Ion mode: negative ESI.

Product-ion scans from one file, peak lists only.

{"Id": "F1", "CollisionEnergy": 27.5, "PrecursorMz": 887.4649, "ions": [[887.4649, 100], [185.1176, 58], [277.2174, 27], [71.0126, 18], [61.9870, 12], [101.0234, 12], [89.0232, 11], [397.1363, 9], [227.1291, 7], [209.1184, 6], [113.0232, 5], [87.0074, 5], [85.0283, 4], [125.0233, 4], [75.0074, 3], [179.0554, 3], [186.1205, 3], [161.0442, 3], [73.0282, 3], [415.1441, 3], [119.0339, 3], [97.0281, 3]]}

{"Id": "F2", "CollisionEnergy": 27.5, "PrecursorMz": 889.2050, "ions": [[577.0989, 100], [595.1096, 44], [475.0673, 24], [505.1142, 19], [578.1019, 16], [559.0877, 8], [503.0624, 8], [533.1092, 8], [535.0885, 7], [596.1141, 6], [529.0420, 6], [447.0735, 4], [476.0715, 4], [343.0828, 3], [389.0296, 3], [506.1194, 3], [490.0900, 3], [87.0076, 2], [463.1054, 2], [432.0500, 2], [461.0951, 2], [489.0785, 2]]}

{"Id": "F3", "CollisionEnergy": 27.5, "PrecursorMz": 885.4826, "ions": [[61.9870, 100], [885.4852, 30], [277.2173, 14], [183.1383, 14], [71.0126, 6], [89.0232, 4], [397.1347, 4], [101.0232, 4]]}

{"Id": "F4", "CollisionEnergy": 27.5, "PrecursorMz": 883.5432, "ions": [[61.9871, 100], [327.2180, 59], [277.2173, 46], [171.1019, 28], [253.0927, 19], [309.2071, 12], [563.3079, 10], [545.2989, 7], [211.1329, 6], [85.0281, 6], [71.0126, 5], [235.0817, 4], [278.2212, 4], [328.2204, 4], [291.1963, 4], [229.1441, 3], [89.0234, 3], [137.0965, 3], [113.0234, 3], [101.0233, 3], [69.0333, 2], [161.0444, 2]]}

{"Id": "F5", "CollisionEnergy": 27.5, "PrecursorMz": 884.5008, "ions": [[61.9870, 100]]}

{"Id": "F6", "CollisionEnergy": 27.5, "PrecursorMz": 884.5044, "ions": [[61.9870, 100], [207.1021, 3], [277.2173, 2]]}

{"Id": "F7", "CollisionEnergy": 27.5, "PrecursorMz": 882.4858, "ions": [[61.9870, 100]]}

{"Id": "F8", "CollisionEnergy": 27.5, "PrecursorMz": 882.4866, "ions": [[61.9870, 100]]}

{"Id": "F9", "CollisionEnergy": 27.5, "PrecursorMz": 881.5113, "ions": [[209.1177, 100], [201.1126, 73], [255.2327, 71], [397.1352, 67], [71.0126, 24], [89.0232, 19], [101.0232, 17], [227.1285, 13], [379.1249, 13], [415.1452, 13], [113.0232, 10], [235.0819, 9], [125.0236, 8], [277.2170, 8], [293.2119, 7], [87.0075, 7], [653.3751, 7], [309.2068, 7], [211.1332, 6], [61.9871, 6], [210.1210, 5], [398.1385, 5]]}

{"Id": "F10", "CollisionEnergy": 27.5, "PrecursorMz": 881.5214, "ions": [[209.1178, 100], [201.1126, 83], [255.2327, 81], [397.1350, 74], [293.2123, 58], [309.2072, 36], [71.0126, 28], [89.0232, 23], [101.0233, 21], [197.1176, 19], [253.0927, 19], [415.1459, 15], [379.1255, 14], [227.1285, 14], [113.0233, 11], [653.3751, 11], [125.0232, 9], [235.0813, 8], [277.2179, 8], [161.0447, 8], [61.9870, 7], [256.2365, 7]]}

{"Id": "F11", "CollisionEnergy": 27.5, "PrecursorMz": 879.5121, "ions": [[293.2122, 100], [289.1810, 45], [307.1915, 40], [255.2328, 39], [225.1130, 28], [253.0928, 23], [71.0126, 22], [861.4874, 20], [207.1019, 17], [171.1019, 15], [89.0231, 14], [397.1342, 12], [101.0233, 10], [879.4993, 10], [209.1172, 9], [195.1379, 8], [201.1124, 8], [243.1236, 8], [275.2020, 7], [291.1953, 7], [223.1339, 7], [113.0233, 7]]}

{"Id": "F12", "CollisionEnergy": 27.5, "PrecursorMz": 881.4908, "ions": [[881.4902, 100], [71.0126, 40], [85.0283, 27], [131.0340, 14], [99.0075, 14], [113.0233, 13], [75.0074, 12], [73.0282, 8], [89.0232, 6], [83.0125, 5], [191.0555, 5], [87.0074, 5], [95.0127, 4], [101.0233, 4], [509.3997, 4], [439.3582, 3], [68.9970, 2], [61.9870, 2], [863.4813, 2], [72.9918, 1], [139.0024, 1], [209.1179, 1]]}

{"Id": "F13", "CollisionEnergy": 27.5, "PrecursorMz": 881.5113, "ions": [[209.1178, 100], [255.2327, 85], [201.1126, 80], [397.1352, 69], [71.0126, 28], [89.0231, 22], [101.0232, 21], [227.1284, 16], [415.1447, 15], [293.2127, 14], [61.9870, 13], [379.1234, 13], [113.0233, 12], [235.0820, 10], [152.9951, 10], [653.3731, 9], [87.0076, 9], [125.0234, 8], [309.2082, 8], [256.2366, 7], [210.1210, 7], [398.1408, 7]]}

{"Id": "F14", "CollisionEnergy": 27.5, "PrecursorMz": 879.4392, "ions": [[835.4490, 100], [75.0075, 43], [85.0282, 23], [836.4545, 19], [631.3869, 14], [113.0235, 13], [71.0126, 11], [61.9869, 7], [87.0075, 7], [569.3831, 7], [72.9916, 5], [455.3509, 5], [73.0281, 4], [99.0075, 4], [673.3965, 4], [88.9868, 3], [154.0612, 3], [456.3500, 3], [632.3880, 3], [95.0127, 2], [83.0124, 2], [68.9969, 2]]}

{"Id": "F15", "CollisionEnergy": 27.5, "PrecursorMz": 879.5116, "ions": [[293.2123, 100], [307.1916, 41], [71.0126, 23], [253.0928, 18], [209.1174, 16], [289.1812, 13], [277.2174, 12], [255.2329, 10], [543.2818, 9], [263.2018, 9], [275.2009, 7], [445.2072, 7], [165.1270, 6], [195.1391, 6], [171.1016, 6], [235.0821, 6], [227.1286, 6], [819.4874, 6], [89.0233, 6], [101.0234, 5], [721.4149, 5], [245.1917, 5]]}

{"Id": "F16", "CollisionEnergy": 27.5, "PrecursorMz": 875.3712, "ions": [[875.3703, 100], [339.1599, 39], [297.1501, 34], [341.1761, 27], [147.0443, 25], [831.3809, 24], [173.0597, 20], [187.0395, 20], [211.1333, 17], [787.3880, 17], [323.1654, 14], [214.0630, 13], [186.0676, 12], [159.0441, 12], [149.0601, 11], [216.0789, 11], [196.0526, 11], [201.0553, 10], [857.3583, 10], [321.1497, 10], [185.0602, 10], [295.1338, 9]]}

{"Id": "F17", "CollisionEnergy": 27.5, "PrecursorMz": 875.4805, "ions": [[875.4801, 100], [71.0125, 25], [75.0075, 19], [85.0283, 16], [99.0076, 16], [125.0234, 14], [89.0232, 9], [97.0283, 8], [113.0234, 7], [69.0333, 6], [83.0125, 5], [95.0126, 4], [68.9970, 3], [73.0281, 3], [72.9918, 2], [101.0234, 2], [157.0128, 1], [61.9869, 1], [111.0075, 1], [67.0175, 1], [87.0076, 1], [116.9273, 1]]}

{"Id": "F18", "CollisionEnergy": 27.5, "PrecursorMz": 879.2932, "ions": [[333.0981, 100], [227.1074, 24], [289.1082, 23], [201.0914, 20], [245.1181, 19], [173.0600, 14], [204.0787, 10], [334.1013, 9], [172.0523, 9], [187.0759, 9], [215.0710, 9], [147.0444, 9], [216.0785, 9], [159.0445, 5], [201.0549, 5], [197.0600, 5], [189.0552, 4], [271.0972, 4], [189.0913, 4], [101.0233, 4], [225.0914, 3], [176.0470, 3]]}

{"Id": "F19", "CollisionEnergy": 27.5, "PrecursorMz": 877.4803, "ions": [[877.4802, 100], [255.2327, 46], [197.1177, 36], [71.0126, 14], [89.0232, 10], [101.0232, 10], [179.1069, 5], [69.0333, 5], [113.0234, 4], [397.1345, 4], [85.0283, 4], [256.2361, 4], [87.0075, 3], [161.0966, 3], [151.1118, 3], [209.1179, 3], [73.0283, 2], [97.0283, 2], [119.0341, 2], [125.0960, 2], [125.0233, 2], [198.1211, 2]]}

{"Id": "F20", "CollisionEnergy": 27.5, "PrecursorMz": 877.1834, "ions": [[329.0666, 100], [299.0560, 70], [299.0197, 57], [284.0326, 50], [271.0247, 28], [314.0432, 22], [330.0703, 9], [227.0344, 7], [341.0667, 7], [283.0254, 6], [255.0294, 5], [300.0595, 5], [285.0360, 4], [300.0231, 4], [243.0294, 3], [315.0464, 2]]}

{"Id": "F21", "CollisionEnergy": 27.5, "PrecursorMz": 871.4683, "ions": [[871.4689, 100], [169.1226, 57], [277.2169, 17], [71.0125, 16], [89.0232, 11], [101.0232, 11], [151.1118, 10], [213.1123, 10], [397.1339, 6], [61.9870, 5], [113.0234, 4], [87.0074, 4], [71.0882, 4], [85.0282, 3], [119.0340, 3], [278.2204, 3], [170.1262, 2], [125.0236, 2], [97.0648, 2], [221.0654, 2], [72.9919, 2], [78.9575, 2]]}

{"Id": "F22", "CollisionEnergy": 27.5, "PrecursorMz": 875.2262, "ions": [[563.1193, 100], [151.0027, 56], [581.1296, 42], [124.0156, 31], [875.2227, 24], [152.0107, 21], [147.0443, 20], [95.0127, 19], [107.0127, 18], [123.0077, 17], [564.1231, 16], [537.1399, 14], [343.0816, 14], [159.0443, 13], [351.1087, 12], [219.0294, 11], [301.0359, 11], [137.0235, 11], [231.0297, 9], [339.0864, 9], [369.1186, 9], [313.0352, 9]]}

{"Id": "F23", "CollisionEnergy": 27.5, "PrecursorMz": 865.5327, "ions": [[277.2173, 100], [309.2072, 76], [291.1967, 41], [80.9639, 35], [253.0927, 16], [225.0072, 9], [278.2206, 9], [79.9561, 8], [71.0126, 8], [310.2105, 6], [94.9796, 6], [61.9871, 6], [164.9855, 6], [97.0283, 5], [165.1279, 5], [235.0821, 5], [101.0233, 4], [171.1019, 4], [227.1281, 4], [148.9903, 4], [247.2062, 3], [89.0232, 3]]}

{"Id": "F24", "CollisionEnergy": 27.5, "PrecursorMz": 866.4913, "ions": [[61.9870, 100]]}

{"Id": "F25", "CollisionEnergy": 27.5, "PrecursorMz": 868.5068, "ions": [[61.9870, 100]]}

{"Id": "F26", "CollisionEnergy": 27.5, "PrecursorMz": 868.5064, "ions": [[61.9870, 100]]}

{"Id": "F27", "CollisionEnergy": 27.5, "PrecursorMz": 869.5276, "ions": [[341.2332, 100], [309.2071, 73], [197.1177, 32], [253.0927, 32], [291.1967, 24], [171.1018, 18], [225.1487, 14], [134.0364, 11], [211.1336, 10], [193.1227, 10], [193.0503, 10], [342.2368, 9], [97.0647, 8], [101.0233, 8], [71.0126, 7], [310.2099, 7], [111.0804, 7], [61.9871, 7], [146.0450, 6], [633.4386, 6], [89.0230, 6], [243.1593, 6]]}

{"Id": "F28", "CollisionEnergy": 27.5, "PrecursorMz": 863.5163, "ions": [[277.2171, 100], [289.1809, 60], [278.2209, 9], [253.0923, 9], [290.1841, 6], [235.0819, 5], [71.0124, 4], [101.0232, 4], [109.0648, 3], [307.1904, 3], [80.9639, 2], [111.0440, 2]]}

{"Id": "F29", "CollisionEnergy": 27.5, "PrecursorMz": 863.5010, "ions": [[863.5006, 100], [255.2328, 59], [183.1383, 44], [71.0125, 19], [89.0232, 15], [101.0233, 13], [397.1351, 10], [256.2361, 7], [165.1277, 7], [113.0233, 6], [85.0282, 4], [227.1283, 3], [87.0075, 3], [125.0234, 3], [97.0283, 3], [73.0283, 3], [184.1421, 3], [83.0126, 2], [119.0337, 2], [235.0817, 2], [143.0336, 2], [209.1176, 2]]}

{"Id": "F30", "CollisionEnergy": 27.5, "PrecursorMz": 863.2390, "ions": [[271.0975, 100], [343.0821, 56], [313.0354, 32], [135.0441, 19], [328.0585, 12], [109.0284, 11], [121.0285, 10], [272.1010, 9], [285.0405, 7], [475.1608, 6], [344.0856, 5], [270.0170, 5], [149.0598, 4], [147.0443, 4], [314.0388, 3], [122.0366, 3], [327.0504, 3], [123.0442, 2], [298.0118, 2], [242.0214, 2], [358.0684, 2], [134.0363, 2]]}

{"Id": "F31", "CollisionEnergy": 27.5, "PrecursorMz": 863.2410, "ions": [[271.0975, 100], [135.0442, 24], [109.0284, 20], [272.1010, 8], [149.0599, 7], [121.0285, 6], [147.0442, 5], [123.0440, 4], [134.0364, 4], [108.0206, 3], [96.9589, 3], [343.0818, 3], [253.0871, 2], [256.0741, 2]]}

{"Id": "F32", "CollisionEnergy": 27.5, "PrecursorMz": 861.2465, "ions": [[861.2459, 100], [327.0869, 45], [271.0612, 34], [159.0443, 33], [286.0849, 33], [301.1083, 27], [225.0556, 20], [327.1240, 20], [253.0504, 19], [87.0076, 18], [371.1136, 15], [281.0458, 14], [161.0599, 14], [397.0930, 14], [297.0767, 14], [459.0937, 13], [325.0720, 12], [312.0636, 12], [175.0392, 11], [329.1033, 11], [312.1002, 11], [161.0236, 10]]}

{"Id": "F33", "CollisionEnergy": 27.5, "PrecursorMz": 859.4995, "ions": [[327.2178, 100], [277.2170, 77], [253.0932, 27], [859.4929, 27], [235.0815, 21], [563.3048, 20], [61.9870, 16], [309.2070, 14], [171.1020, 13], [823.5233, 13], [211.1339, 10], [545.2978, 10], [278.2216, 9], [328.2193, 8], [71.0125, 8], [113.0229, 7], [116.9269, 7], [619.3800, 7], [595.9324, 7], [173.1902, 6], [209.1176, 6]]}

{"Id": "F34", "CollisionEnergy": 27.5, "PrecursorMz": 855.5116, "ions": [[327.2177, 100], [309.2071, 94], [253.0927, 39], [197.1177, 33], [291.1968, 33], [171.1018, 27], [211.1334, 20], [229.1439, 11], [235.0820, 10], [85.0283, 9], [310.2103, 8], [71.0126, 8], [101.0232, 8], [328.2211, 8], [111.0804, 7], [563.3078, 6], [89.0233, 5], [97.0284, 5], [545.2974, 5], [619.4202, 5], [113.0234, 4], [161.0444, 4]]}

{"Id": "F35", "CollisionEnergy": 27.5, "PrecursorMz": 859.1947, "ions": [[152.0107, 100], [108.0206, 69], [841.1819, 42], [159.0444, 40], [109.0287, 16], [282.0899, 16], [447.1151, 16], [297.1125, 14], [307.0599, 13], [173.0599, 12], [308.0696, 12], [321.0769, 12], [367.0818, 11], [323.0930, 11], [327.0869, 11], [163.0391, 10], [279.0658, 10], [161.0599, 10], [267.0669, 10], [393.0634, 10], [815.2024, 9], [301.1084, 9]]}

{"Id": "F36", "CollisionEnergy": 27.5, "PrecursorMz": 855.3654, "ions": [[811.3760, 100], [223.1334, 36], [561.2558, 29], [99.0076, 28], [812.3801, 28], [249.1130, 19], [267.1239, 19], [71.0126, 17], [187.1120, 14], [161.0963, 13], [89.0232, 12], [207.1022, 11], [205.1228, 11], [87.0076, 10], [73.0281, 9], [161.1325, 8], [113.0232, 8], [101.0233, 8], [163.1122, 8], [191.0558, 8], [149.0444, 6], [85.0282, 6]]}

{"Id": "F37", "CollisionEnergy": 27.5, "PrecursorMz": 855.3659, "ions": [[811.3755, 100], [223.1334, 45], [99.0076, 35], [561.2557, 31], [812.3795, 27], [249.1131, 22], [87.0076, 21], [71.0126, 21], [187.1125, 20], [267.1244, 17], [89.0232, 16], [161.0968, 15], [207.1021, 13], [113.0236, 13], [73.0280, 12], [193.0501, 11], [101.0235, 10], [147.0444, 10], [343.0820, 9], [161.1327, 9], [205.1226, 9], [61.9871, 9]]}

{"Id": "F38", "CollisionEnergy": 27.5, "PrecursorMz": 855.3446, "ions": [[300.0274, 100], [271.0247, 66], [855.3444, 35], [255.0296, 30], [301.0335, 18], [595.1304, 17], [243.0298, 12], [151.0027, 9], [577.1197, 7], [272.0292, 7], [178.9980, 5], [227.0343, 3], [299.0200, 3], [341.2330, 3], [254.0218, 3], [107.0128, 2], [596.1339, 2], [226.0267, 2], [256.0331, 2]]}

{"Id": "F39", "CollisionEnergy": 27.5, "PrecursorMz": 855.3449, "ions": [[300.0275, 100], [271.0247, 69], [855.3441, 54], [255.0295, 31], [341.2334, 21], [293.2119, 17], [342.2365, 17], [243.0296, 13], [301.0334, 12], [294.2158, 12], [253.0925, 8], [96.9588, 8], [151.0028, 7], [277.2175, 7], [272.0296, 5], [171.1022, 4], [178.9978, 4], [225.1486, 4], [227.0349, 3], [254.0219, 3], [134.0361, 3], [241.1441, 3]]}

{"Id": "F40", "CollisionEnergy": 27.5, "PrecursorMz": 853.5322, "ions": [[341.2331, 100], [293.2122, 82], [253.0927, 28], [225.1491, 17], [193.1227, 11], [342.2368, 10], [171.1018, 9], [134.0363, 9], [243.1600, 8], [193.0500, 8], [617.4417, 8], [294.2154, 8], [97.0647, 7], [195.1384, 7], [71.0125, 5], [223.1338, 5], [275.2014, 5], [101.0232, 5], [89.0231, 4], [577.3235, 4], [211.1333, 4], [113.0233, 3]]}

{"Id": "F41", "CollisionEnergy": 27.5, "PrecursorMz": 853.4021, "ions": [[193.0500, 100], [134.0364, 98], [293.2123, 65], [341.2334, 46], [253.0927, 16], [175.0393, 12], [171.1019, 10], [160.0158, 9], [149.0599, 8], [195.1383, 6], [117.0335, 6], [194.0533, 5], [225.1491, 5], [275.2016, 5], [71.0125, 4], [135.0400, 4], [617.4402, 3], [294.2155, 3], [193.1224, 3], [235.0826, 3], [132.0207, 3], [383.1352, 3]]}

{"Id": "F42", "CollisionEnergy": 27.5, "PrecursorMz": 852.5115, "ions": [[61.9870, 100]]}

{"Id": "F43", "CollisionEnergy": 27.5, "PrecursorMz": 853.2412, "ions": [[853.2405, 100], [256.0738, 60], [297.0766, 38], [159.0442, 38], [271.0974, 32], [282.0532, 23], [297.1129, 20], [87.0075, 19], [255.0660, 18], [295.0616, 16], [282.0890, 16], [241.0502, 15], [429.0816, 14], [267.0675, 14], [175.0391, 13], [266.0580, 13], [161.0597, 13], [173.0597, 12], [281.0453, 12], [254.0580, 11], [161.0237, 11], [296.0692, 11]]}

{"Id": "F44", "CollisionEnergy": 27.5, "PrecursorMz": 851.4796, "ions": [[851.4797, 100], [71.0125, 26], [61.9870, 21], [85.0282, 18], [99.0076, 18], [75.0074, 15], [59.0125, 12], [113.0233, 10], [89.0232, 6], [95.0125, 4], [83.0126, 4], [73.0282, 3], [68.9969, 3], [101.0231, 3], [96.9590, 2], [72.9917, 2], [87.0074, 2], [465.3727, 2], [209.1176, 2], [289.1802, 2], [701.4242, 2], [171.1016, 1]]}

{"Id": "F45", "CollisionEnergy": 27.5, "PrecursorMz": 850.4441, "ions": [[61.9870, 100]]}

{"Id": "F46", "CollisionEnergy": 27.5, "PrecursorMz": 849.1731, "ions": [[849.1721, 100], [422.0643, 81], [423.0709, 21], [87.0074, 18], [273.0397, 15], [789.1509, 14], [229.0502, 10], [393.0610, 9], [271.0247, 9], [448.0803, 8], [813.1425, 8], [255.0281, 7], [421.0560, 7], [227.0338, 7], [272.0318, 6], [301.0349, 6], [243.0292, 6], [163.0390, 6], [121.0281, 5], [187.0393, 5], [464.0730, 5], [228.0412, 5]]}

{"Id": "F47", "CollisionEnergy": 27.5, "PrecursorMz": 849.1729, "ions": [[849.1729, 100], [422.0643, 79], [423.0706, 21], [789.1516, 17], [87.0076, 17], [273.0397, 13], [229.0501, 11], [271.0252, 10], [393.0622, 9], [448.0802, 9], [555.0760, 8], [255.0301, 8], [121.0284, 7], [187.0393, 7], [813.1550, 6], [281.0446, 6], [421.0543, 6], [301.0353, 6], [243.0296, 5], [464.0743, 5], [109.0282, 5], [365.0663, 5]]}

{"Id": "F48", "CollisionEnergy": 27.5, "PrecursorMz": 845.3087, "ions": [[147.0442, 100], [137.0234, 66], [148.0522, 54], [845.3091, 38], [192.0421, 35], [139.0391, 22], [236.0322, 16], [193.0500, 9], [341.1759, 8], [59.0125, 8], [163.0392, 7], [121.0283, 7], [133.0286, 7], [827.3000, 7], [801.3182, 6], [323.1650, 6], [343.0825, 5], [134.0369, 5], [224.0325, 5], [164.0466, 4], [207.0288, 4], [237.0399, 4]]}

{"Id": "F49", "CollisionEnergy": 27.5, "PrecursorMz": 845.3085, "ions": [[845.3088, 100], [507.1296, 58], [297.1495, 52], [341.1756, 41], [147.0441, 36], [173.0598, 32], [323.1649, 27], [801.3150, 26], [216.0782, 17], [201.0552, 17], [827.2968, 15], [59.0125, 15], [71.0125, 15], [159.0445, 14], [187.0394, 13], [161.0233, 12], [315.1604, 12], [137.0232, 12], [148.0517, 11], [87.0075, 11], [189.0553, 11], [508.1314, 10]]}

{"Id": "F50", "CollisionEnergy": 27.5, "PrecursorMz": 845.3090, "ions": [[147.0443, 100], [137.0235, 50], [845.3089, 49], [148.0522, 47], [192.0422, 32], [139.0391, 20], [236.0322, 15], [300.0275, 12], [121.0285, 9], [218.0215, 8], [827.2974, 8], [271.0244, 8], [59.0126, 8], [193.0500, 7], [341.1755, 7], [145.0286, 7], [211.1334, 7], [133.0287, 6], [163.0394, 6], [119.0492, 6], [91.0540, 6], [801.3207, 6]]}

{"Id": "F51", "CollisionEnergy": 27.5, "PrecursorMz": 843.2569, "ions": [[116.9275, 100], [843.2571, 75], [327.0869, 23], [159.0440, 18], [286.0847, 18], [271.0616, 17], [301.1075, 17], [225.0558, 12], [253.0502, 11], [87.0076, 11], [99.9246, 10], [327.1243, 10], [325.0724, 9], [459.0939, 9], [397.0934, 8], [161.0237, 8], [117.9276, 8], [281.0464, 8], [297.0762, 8], [161.0597, 7], [312.0633, 7], [175.0392, 7]]}

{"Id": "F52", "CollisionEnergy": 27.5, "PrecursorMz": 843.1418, "ions": [[263.0198, 100], [147.0442, 95], [175.0394, 79], [149.0600, 57], [503.0987, 45], [753.1484, 43], [781.1415, 32], [219.0289, 30], [145.0287, 28], [148.0524, 26], [237.0398, 25], [146.0363, 22], [59.0126, 22], [131.0492, 20], [275.0192, 19], [487.0659, 18], [535.1237, 17], [193.0500, 16], [87.0075, 16], [121.0286, 15], [163.0390, 15], [449.0867, 15]]}

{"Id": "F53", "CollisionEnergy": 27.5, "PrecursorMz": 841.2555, "ions": [[353.1028, 100], [341.1031, 21], [267.0661, 18], [338.0794, 14], [59.0125, 13], [279.0664, 13], [323.0559, 12], [779.2562, 9], [354.1076, 9], [282.0897, 9], [767.2561, 9], [251.0710, 8], [322.0844, 7], [294.0896, 7], [371.1146, 6], [309.0761, 5], [71.0126, 5], [323.0923, 5], [343.0814, 4], [797.2595, 4], [295.0616, 4], [147.0443, 4]]}

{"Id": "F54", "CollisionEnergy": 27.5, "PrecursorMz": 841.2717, "ions": [[429.1554, 100], [243.1024, 44], [201.0916, 37], [314.0434, 31], [299.0203, 22], [245.0815, 21], [215.0710, 17], [172.0522, 17], [229.0867, 16], [225.0914, 14], [59.0126, 14], [187.0759, 14], [199.0758, 12], [430.1569, 12], [244.1093, 11], [101.0232, 11], [87.0075, 11], [214.0629, 10], [271.0251, 10], [385.1655, 9], [215.1064, 9], [202.0632, 9]]}

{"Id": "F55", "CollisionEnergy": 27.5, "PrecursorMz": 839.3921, "ions": [[59.0125, 100], [649.3803, 70], [71.0125, 44], [631.3696, 37], [709.4006, 31], [101.0232, 26], [113.0233, 26], [667.3908, 21], [691.3912, 19], [85.0282, 19], [650.3834, 15], [89.0232, 14], [73.0282, 12], [83.0126, 10], [125.0234, 10], [632.3728, 9], [487.3282, 9], [87.0075, 8], [710.4062, 8], [99.0077, 7], [95.0126, 6], [795.3821, 6]]}

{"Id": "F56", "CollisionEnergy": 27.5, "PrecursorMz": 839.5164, "ions": [[293.2122, 100], [327.2176, 79], [253.0927, 34], [211.1334, 17], [171.1019, 16], [229.1440, 11], [294.2155, 9], [195.1385, 8], [328.2210, 7], [309.2069, 7], [71.0125, 7], [59.0125, 6], [235.0820, 6], [85.0282, 6], [563.3065, 6], [101.0232, 6], [223.1337, 6], [275.2017, 5], [291.1967, 5], [89.0232, 5], [603.4271, 5], [113.0234, 4]]}

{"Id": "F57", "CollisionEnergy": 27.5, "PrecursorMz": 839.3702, "ions": [[795.3812, 100], [59.0125, 92], [99.0075, 35], [223.1335, 31], [796.3843, 24], [71.0126, 19], [545.2607, 19], [249.1128, 18], [187.1123, 17], [267.1236, 15], [87.0074, 15], [89.0232, 14], [161.0963, 13], [73.0282, 13], [205.1227, 11], [149.0445, 11], [207.1019, 10], [191.0548, 9], [113.0234, 8], [101.0235, 8], [161.1326, 8], [163.1117, 7]]}

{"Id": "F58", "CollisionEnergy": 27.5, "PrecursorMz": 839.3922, "ions": [[59.0125, 100], [649.3801, 59], [71.0126, 39], [631.3694, 37], [709.4012, 31], [101.0232, 26], [113.0233, 25], [85.0283, 21], [691.3902, 17], [667.3906, 17], [89.0232, 14], [125.0232, 12], [73.0281, 12], [650.3840, 11], [487.3269, 10], [83.0126, 10], [87.0076, 8], [710.4055, 7], [505.3401, 6], [632.3753, 5], [213.1858, 5], [95.0128, 4]]}

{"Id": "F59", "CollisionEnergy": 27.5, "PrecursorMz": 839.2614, "ions": [[839.2609, 100], [327.0865, 32], [271.0613, 30], [286.0846, 30], [159.0443, 29], [301.1084, 25], [87.0075, 21], [225.0555, 20], [253.0507, 19], [327.1239, 17], [147.0444, 13], [397.0942, 13], [175.0393, 13], [281.0456, 13], [371.1140, 13], [459.0929, 12], [161.0600, 11], [325.0709, 11], [161.0239, 10], [173.0596, 10], [312.0998, 10], [353.1031, 10]]}

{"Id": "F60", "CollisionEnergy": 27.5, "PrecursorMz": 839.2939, "ions": [[795.3035, 100], [177.0186, 40], [796.3064, 28], [137.0236, 10], [189.0187, 9], [445.2025, 9], [605.2788, 7], [133.0288, 7], [161.0229, 6], [190.0270, 5], [459.2174, 5], [105.0333, 4], [162.0314, 3], [89.0383, 3], [116.9275, 2], [277.2172, 2], [444.1938, 2]]}

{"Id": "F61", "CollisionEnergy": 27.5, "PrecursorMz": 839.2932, "ions": [[795.3030, 100], [177.0184, 40], [796.3062, 33], [343.2128, 30], [277.2171, 29], [253.0921, 11], [189.0185, 10], [137.0233, 9], [201.1124, 9], [96.9589, 9], [445.2031, 8], [171.1019, 7], [133.0286, 7], [161.0232, 7], [71.0126, 6], [605.2765, 6], [821.2820, 6], [190.0264, 5], [235.0816, 4], [59.0125, 4], [459.2188, 4], [89.0234, 4]]}

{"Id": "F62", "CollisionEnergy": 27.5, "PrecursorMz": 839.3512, "ions": [[284.0325, 100], [255.0297, 76], [309.2071, 56], [197.1176, 53], [310.2106, 46], [227.0345, 41], [285.0398, 39], [839.3492, 39], [561.1247, 30], [198.1211, 21], [253.0926, 19], [291.1964, 19], [111.0804, 13], [292.2003, 12], [96.9589, 11], [311.2132, 11], [579.1336, 10], [256.0355, 9], [211.1333, 9], [71.0125, 6], [169.1229, 6], [254.0945, 5]]}

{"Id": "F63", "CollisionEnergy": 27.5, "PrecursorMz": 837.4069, "ions": [[193.0499, 100], [134.0363, 92], [277.2172, 42], [341.2330, 34], [160.0157, 9], [175.0392, 9], [253.0927, 8], [171.1017, 7], [117.0336, 6], [149.0597, 6], [194.0534, 4], [235.0813, 4], [132.0207, 4], [225.1491, 3], [135.0396, 3], [71.0126, 3], [97.0645, 3], [59.0125, 3], [89.0385, 2], [101.0233, 2], [193.1217, 2], [113.0234, 2]]}
